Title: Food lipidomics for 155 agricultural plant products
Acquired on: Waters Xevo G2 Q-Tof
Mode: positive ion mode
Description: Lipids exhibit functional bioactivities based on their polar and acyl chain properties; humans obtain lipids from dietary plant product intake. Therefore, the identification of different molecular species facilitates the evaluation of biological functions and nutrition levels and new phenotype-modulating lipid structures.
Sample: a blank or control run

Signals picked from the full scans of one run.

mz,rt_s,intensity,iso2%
199.094,17,4.9e2,-
171.101,17,3.1e2,-
251.163,17,2.8e2,-
153.088,17,2.3e2,-
195.127,17,6.4e2,-
251.189,17,4.3e2,-
201.150,17,3.6e2,-
283.175,17,2.0e2,-
129.101,17,3.7e2,-
211.095,17,3.5e2,-
227.126,17,2.4e2,-
169.083,17,2.3e2,-
223.096,17,2.2e2,-
131.161,17,2.0e2,-
199.181,17,2.3e2,-
158.156,17,2.0e2,-
193.143,18,5.2e2,-
135.104,18,5.0e2,-
201.146,18,4.9e2,-
139.055,18,5.3e2,-
211.133,18,4.1e2,-
169.091,18,3.8e2,-
153.092,18,3.6e2,-
185.125,18,3.0e2,-
197.122,18,3.6e2,-
130.163,19,6.6e2,-
195.122,19,3.8e2,-
200.163,19,3.6e2,-
197.114,19,2.9e2,-
225.149,19,2.6e2,-
227.174,19,2.5e2,-
183.110,19,3.1e2,-
213.118,19,2.3e2,-
279.093,20,4.0e2,-
251.186,20,5.3e2,-
170.135,20,4.4e2,-
171.130,20,3.8e2,-
138.072,20,3.1e2,-
213.149,20,2.6e2,-
207.137,20,2.6e2,-
